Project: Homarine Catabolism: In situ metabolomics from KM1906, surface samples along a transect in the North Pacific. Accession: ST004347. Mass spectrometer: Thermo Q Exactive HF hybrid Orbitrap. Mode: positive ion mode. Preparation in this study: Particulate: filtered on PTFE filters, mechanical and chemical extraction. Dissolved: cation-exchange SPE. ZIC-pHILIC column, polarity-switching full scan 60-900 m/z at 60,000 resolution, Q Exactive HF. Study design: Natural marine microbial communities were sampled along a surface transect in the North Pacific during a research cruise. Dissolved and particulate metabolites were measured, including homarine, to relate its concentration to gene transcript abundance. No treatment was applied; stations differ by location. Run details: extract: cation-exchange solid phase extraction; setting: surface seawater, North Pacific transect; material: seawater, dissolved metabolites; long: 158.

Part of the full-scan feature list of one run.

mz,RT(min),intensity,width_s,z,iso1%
383.876,19.94,1.8e4,21,-,-
93.045,19.96,1.7e4,22,-,-
136.076,19.97,1.8e4,51,-,-
188.948,19.97,1.6e4,55,-,-
142.948,19.99,9.3e4,136,-,-
323.910,20.00,1.7e4,66,-,-
226.936,20.00,1.6e4,49,-,-
212.212,20.02,1.8e4,23,-,-
149.117,20.02,1.8e4,27,-,-
404.858,20.04,2.0e4,163,-,-
276.920,20.04,1.6e4,38,-,-
186.952,20.05,3.4e4,94,-,-
135.066,20.05,1.7e4,90,-,-
252.144,20.05,1.6e4,21,-,-
151.097,20.08,1.7e4,28,-,-
477.868,20.08,1.6e4,31,-,-
298.902,20.10,2.7e4,88,-,-
176.961,20.10,2.0e4,133,-,-
367.094,20.11,7.8e4,7,-,-
309.041,20.11,7.3e4,7,-,-
156.991,20.11,6.4e4,4,-,-
274.274,20.11,5.6e4,4,-,-
420.332,20.11,3.7e4,5,-,-
73.077,20.11,3.1e4,20,-,-
447.347,20.11,2.9e4,8,-,-
117.066,20.11,2.8e4,12,-,-
265.177,20.11,2.5e4,12,-,-
141.139,20.11,2.3e4,20,-,-
229.199,20.11,2.3e4,21,-,-
212.165,20.11,2.3e4,91,-,-
492.324,20.11,2.2e4,34,-,-
214.180,20.11,2.2e4,8,-,-
312.040,20.11,2.2e4,15,-,-
125.107,20.11,1.9e4,11,-,-
230.175,20.11,1.9e4,96,-,-
230.140,20.11,1.8e4,47,-,-
81.070,20.11,1.8e4,70,-,-
424.263,20.11,1.7e4,7,-,-
156.077,20.11,1.7e4,31,-,-
150.091,20.11,1.6e4,13,-,-
232.114,20.11,1.6e4,7,-,-
240.142,20.11,1.6e4,26,-,-
261.121,20.13,1.7e4,45,-,-
440.906,20.14,2.0e4,109,-,-
111.039,20.14,1.7e4,15,-,-
200.968,20.16,2.4e4,42,-,-
370.982,20.16,1.7e4,43,-,-
318.938,20.18,6.3e4,34,-,-
317.942,20.18,2.1e4,28,-,-
182.165,20.18,1.9e4,10,-,-
620.781,20.18,1.8e4,22,-,-
600.849,20.18,1.6e4,17,-,-
164.970,20.19,1.9e4,103,-,-
111.044,20.19,1.6e4,10,-,-
129.066,20.19,1.6e4,42,-,-
251.985,20.21,1.6e4,57,-,-
182.027,20.22,1.9e4,34,-,-
97.051,20.25,1.9e4,11,-,-
214.984,20.27,1.8e4,58,-,-
157.122,20.28,2.0e4,112,-,-
93.045,20.28,1.8e4,17,-,-
424.263,20.28,1.7e4,14,-,-
123.081,20.30,2.0e4,95,-,-
294.972,20.30,1.6e4,41,-,-
146.925,20.33,1.8e4,7,-,-
159.149,20.36,1.7e4,38,-,-
81.070,20.36,1.6e4,88,-,-
456.882,20.38,1.7e4,46,-,-
280.910,20.39,1.7e4,32,-,-
301.884,20.39,1.6e4,17,-,-
214.905,20.41,1.8e4,48,-,-
197.153,20.41,1.8e4,49,-,-
198.949,20.42,2.1e4,58,-,-
234.115,20.42,2.0e4,15,-,-
383.876,20.44,2.0e4,12,-,-
506.852,20.47,2.0e4,93,-,-
274.936,20.47,1.9e4,5,-,-
209.153,20.47,1.8e4,66,-,-
353.905,20.47,1.6e4,28,-,-
552.871,20.49,1.8e4,5,-,-
303.903,20.49,1.6e4,15,-,-
77.039,20.53,5.9e4,80,-,-
117.066,20.53,2.3e4,12,-,-
266.914,20.53,2.2e4,14,-,-
317.942,20.53,1.9e4,21,-,-
236.898,20.53,1.7e4,17,-,-
111.044,20.53,1.7e4,6,-,-
99.044,20.53,1.7e4,25,-,-
230.916,20.55,3.1e4,76,-,-
304.937,20.56,1.6e4,19,-,-
119.062,20.58,1.6e4,29,-,-
323.910,20.64,1.7e4,47,-,-
102.034,20.64,1.7e4,6,-,-
184.920,20.64,1.7e4,49,-,-
142.948,20.66,9.7e4,30,-,-
138.091,20.66,1.8e4,7,-,-
456.883,20.66,1.8e4,24,-,-
212.212,20.66,1.6e4,25,-,-
100.025,20.67,1.9e4,60,-,-
355.368,20.67,1.6e4,16,-,-
312.040,20.70,1.6e4,21,-,-
157.086,20.72,1.7e4,40,-,-
314.886,20.72,1.6e4,13,-,-
476.891,20.72,1.6e4,18,-,-
367.093,20.74,2.0e4,10,-,-
252.928,20.75,1.7e4,16,-,-
218.984,20.75,1.6e4,37,-,-
77.039,20.77,6.3e4,17,-,-
261.121,20.77,1.7e4,67,-,-
380.858,20.77,1.6e4,9,-,-
210.930,20.77,1.6e4,114,-,-
69.045,20.78,3.4e4,19,-,-
70.041,20.78,2.5e4,13,-,-
124.039,20.78,2.5e4,17,-,-
97.051,20.78,1.8e4,26,-,-
170.117,20.78,1.6e4,29,-,-
85.051,20.80,4.1e4,16,-,-
113.046,20.81,2.2e4,16,-,-
111.117,20.81,2.1e4,57,-,-
227.253,20.81,2.1e4,183,-,-
89.060,20.81,1.8e4,149,-,-
120.024,20.81,1.6e4,41,-,-
276.920,20.83,1.6e4,18,-,-
86.097,20.86,1.6e4,14,-,-
209.153,20.88,1.9e4,38,-,-
356.279,20.88,1.8e4,34,-,-
144.081,20.89,1.7e4,36,-,-
480.858,20.91,2.1e4,15,-,-
232.114,20.91,2.1e4,7,-,-
214.905,20.91,1.8e4,40,-,-
172.116,20.92,1.7e4,15,-,-
318.899,20.94,2.3e4,20,-,-
154.061,20.94,1.8e4,7,-,-
165.091,20.94,1.8e4,20,-,-
198.943,20.94,1.8e4,73,-,-
101.079,20.94,1.7e4,73,-,-
226.904,20.94,1.7e4,40,-,-
170.154,20.94,1.6e4,25,-,-
336.326,20.95,1.8e4,34,-,-
212.212,20.95,1.7e4,23,-,-
362.928,20.97,1.7e4,51,-,-
166.050,20.97,1.6e4,30,-,-
233.122,20.97,1.6e4,13,-,-
178.122,20.98,1.7e4,65,-,-
91.029,20.98,1.7e4,40,-,-
138.091,20.98,1.7e4,13,-,-
334.090,21.01,1.6e4,20,-,-
333.055,21.05,1.6e4,21,-,-
239.932,21.06,1.6e4,17,-,-
456.882,21.06,1.6e4,7,-,-
462.146,21.08,1.9e4,176,-,-
367.093,21.09,1.6e4,17,-,-
141.051,21.11,5.2e4,18,-,-
200.968,21.11,1.8e4,41,-,-
252.928,21.11,1.6e4,21,-,-
157.086,21.12,1.8e4,48,-,-
336.859,21.14,1.9e4,19,-,-
216.159,21.14,1.6e4,82,-,-
373.946,21.15,1.8e4,23,-,-
153.127,21.15,1.6e4,47,-,-
370.982,21.20,2.2e4,71,-,-
197.153,21.20,1.7e4,51,-,-
181.939,21.23,3.4e4,20,-,-
259.916,21.23,2.0e4,28,-,-
358.918,21.23,1.7e4,9,-,-
414.836,21.29,1.7e4,18,-,-
119.086,21.29,1.6e4,29,-,-
255.116,21.31,1.8e4,44,-,-
230.140,21.31,1.8e4,53,-,-
303.903,21.31,1.6e4,10,-,-
456.882,21.36,1.9e4,19,-,-
420.332,21.36,1.8e4,14,-,-
298.909,21.36,1.6e4,9,-,-
496.870,21.39,1.6e4,7,-,-
473.897,21.39,1.6e4,23,-,-
276.921,21.39,1.6e4,7,-,-
502.880,21.40,2.5e4,24,-,-
182.165,21.40,2.1e4,26,-,-
358.877,21.40,1.6e4,12,-,-
252.144,21.43,1.6e4,11,-,-
85.051,21.45,9.8e4,10,-,-
97.051,21.45,3.4e4,12,-,-
107.061,21.45,3.1e4,9,-,-
333.055,21.45,2.1e4,27,-,-
105.070,21.45,1.9e4,33,-,-
97.040,21.47,9.1e4,17,-,-
96.045,21.47,8.0e4,23,-,-
69.045,21.47,5.4e4,14,-,-
159.022,21.47,5.3e4,10,-,-
123.055,21.47,4.6e4,18,-,-
124.039,21.47,2.4e4,21,-,-
144.081,21.47,2.0e4,34,-,-
135.066,21.47,2.0e4,29,-,-
106.065,21.47,2.0e4,20,-,-
84.045,21.47,1.9e4,13,-,-
182.027,21.48,2.8e4,6,-,-
120.081,21.48,1.7e4,9,-,-
86.097,21.50,2.2e4,19,-,-
101.079,21.50,1.9e4,17,-,-
139.050,21.50,1.7e4,8,-,-
